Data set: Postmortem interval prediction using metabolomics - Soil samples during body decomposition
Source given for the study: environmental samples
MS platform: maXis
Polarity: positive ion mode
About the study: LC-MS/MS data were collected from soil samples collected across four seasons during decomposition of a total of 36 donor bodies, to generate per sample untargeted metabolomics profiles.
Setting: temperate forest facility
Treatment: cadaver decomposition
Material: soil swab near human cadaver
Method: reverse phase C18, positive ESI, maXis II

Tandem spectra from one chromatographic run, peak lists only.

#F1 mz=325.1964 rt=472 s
strong (>30%): 325.196
medium (5-30%): 125.134 135.117 187.104 189.108 200.144 269.133 283.275 293.283 323.275
weak (<5%): 323.240

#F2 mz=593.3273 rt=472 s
strong (>30%): 593.333
medium (5-30%): 95.048 121.083 165.090 187.142 200.127 229.148 279.230 314.279 411.357 463.189 471.287 537.270 539.285 590.349 591.284 591.320 591.420

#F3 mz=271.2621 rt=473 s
strong (>30%): 271.260
medium (5-30%): 89.038 89.052 187.183 205.192 211.198 269.132

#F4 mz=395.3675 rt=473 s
strong (>30%): 105.072 125.131 131.083 137.131 145.089 171.110 187.149 201.157 213.169 237.151 241.194 261.262 283.225 313.278 352.337 355.318 393.286 393.338

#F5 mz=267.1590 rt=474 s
strong (>30%): 249.137

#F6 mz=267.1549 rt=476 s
strong (>30%): 249.142 267.151
medium (5-30%): 183.078 187.162 210.117 240.120
weak (<5%): 97.101

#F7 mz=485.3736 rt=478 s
strong (>30%): 485.376
medium (5-30%): 149.057 157.088 215.106 299.076 382.304 445.314 469.412 483.333
weak (<5%): 169.038 200.127 247.134 247.167 263.112 267.154 309.222 440.398 482.361

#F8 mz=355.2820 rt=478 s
strong (>30%): 353.292 355.278
medium (5-30%): 95.010 99.113 117.067 172.084 177.157 207.124 239.228 275.186 289.290 299.260 313.116 313.293 321.182 332.249 332.293 335.345

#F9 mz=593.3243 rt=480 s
strong (>30%): 593.326
medium (5-30%): 113.131 173.113 224.097 347.176 369.081 375.285 411.365 435.211 469.757 537.254 537.279 538.244 559.358 577.470 591.432
weak (<5%): 492.264 538.278

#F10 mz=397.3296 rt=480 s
strong (>30%): 397.329
medium (5-30%): 83.089 95.084 105.070 111.120 119.086 145.076 159.117 175.133 189.152 230.195 269.179 278.199 311.245 332.338 394.927 395.297 395.367

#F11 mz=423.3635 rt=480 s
strong (>30%): 93.069 121.100 177.175 180.984 181.996 203.119 217.196 229.123 243.208 245.219 254.982 255.208 293.119 311.116 311.172 340.225 349.181 405.335

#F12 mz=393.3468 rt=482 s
strong (>30%): 147.120 393.344
medium (5-30%): 81.080 93.071 108.091 111.120 157.105 158.090 159.111 161.136 227.171 234.218 272.156 301.300 309.261 327.221 375.238 376.312

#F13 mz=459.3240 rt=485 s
strong (>30%): 459.320
medium (5-30%): 175.143 243.205 439.358 441.350 457.362
weak (<5%): 203.151 203.173 219.140 231.172 301.215 303.205 411.366 439.247 439.280 439.314 440.325 440.357

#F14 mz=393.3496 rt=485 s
strong (>30%): 91.056 105.050 107.091 119.088 123.077 131.086 133.103 145.099 153.160 157.106 159.104 167.030 195.110 215.176 228.105 239.185 241.169 295.242

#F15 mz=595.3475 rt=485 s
strong (>30%): 595.341
medium (5-30%): 97.104 134.098 165.117 291.158 293.187 306.236 310.291 313.220 321.213 326.173 437.332 539.285 592.457 593.319 593.384 593.433 593.540

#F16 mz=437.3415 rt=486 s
strong (>30%): 437.342
medium (5-30%): 109.105 124.076 159.114 185.127 213.121 243.135 247.174 413.275 419.341 421.357 435.206 435.313
weak (<5%): 177.146 243.114 397.290 417.370 419.293

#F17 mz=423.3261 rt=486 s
strong (>30%): 121.091 161.124 180.989 189.167 205.161 215.180 239.150 243.197 267.260 295.260 325.233 337.279 341.231 343.260 350.180 367.185 421.314 421.360

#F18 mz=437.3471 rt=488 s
strong (>30%): 97.097 109.103 123.084 163.150 179.102 197.131 217.120 231.145 244.199 259.163 321.249 339.239 396.313 401.325 403.254 419.337 422.296 435.343

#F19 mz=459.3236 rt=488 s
strong (>30%): 459.329
medium (5-30%): 93.070 107.055 125.130 164.152 167.097 183.112 233.192 275.181 277.173 327.262 329.201 420.276 425.323 439.348 439.374 457.313 457.351

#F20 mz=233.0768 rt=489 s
strong (>30%): 233.076
medium (5-30%): 233.011 233.036 233.147

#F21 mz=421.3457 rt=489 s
strong (>30%): 421.350
medium (5-30%): 121.100 149.138 163.078 177.169 180.989 191.138 199.001 225.094 230.189 243.206 284.247 304.238 311.243 322.241 351.284 367.186 419.289

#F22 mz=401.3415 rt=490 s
strong (>30%): 401.336
medium (5-30%): 155.091 173.128 213.152 341.286 383.304 399.263 399.308
weak (<5%): 95.088 109.062 163.087 174.832 177.128 239.154 243.176 310.234 339.306 382.359

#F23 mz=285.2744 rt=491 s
strong (>30%): 285.273
medium (5-30%): 139.116 162.136 185.126 243.107

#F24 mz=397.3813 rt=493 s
strong (>30%): 161.133 395.358 395.381 397.376
medium (5-30%): 83.090 91.049 109.092 135.125 165.138 174.090 175.130 177.118 203.185 242.189 243.195 257.220 275.272 283.271

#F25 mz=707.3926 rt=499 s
strong (>30%): 117.092 707.396
medium (5-30%): 101.098 175.133 233.179 367.273 449.197 521.201 651.303 705.430
weak (<5%): 175.099 271.188 295.231 320.197 366.135 577.220 652.331 705.483

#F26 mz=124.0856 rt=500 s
strong (>30%): 124.086
medium (5-30%): 97.057

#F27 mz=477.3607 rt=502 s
strong (>30%): 477.357
medium (5-30%): 143.057 143.113 169.107 227.165 251.183 260.134 337.100 377.338 459.369 461.429 463.382 475.313
weak (<5%): 349.389 380.309 416.185 468.999 475.423

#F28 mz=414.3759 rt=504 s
strong (>30%): 159.114 161.130 177.126 187.147 395.363 412.366 414.375
medium (5-30%): 111.122 161.105 173.141 185.128 200.149 241.156 247.228 297.259 354.321 396.360 397.361

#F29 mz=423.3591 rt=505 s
strong (>30%): 95.088 203.180 327.260 421.350
medium (5-30%): 109.101 121.101 177.118 180.979 191.177 201.163 205.156 206.206 217.191 219.172 220.176 227.171 313.238 339.268

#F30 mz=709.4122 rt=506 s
strong (>30%): 707.392 709.410
medium (5-30%): 365.129 651.336
weak (<5%): 195.136 252.023 310.232 337.082 337.154 359.136 403.188 407.308 579.251 579.291 652.323 653.342 707.197 707.237
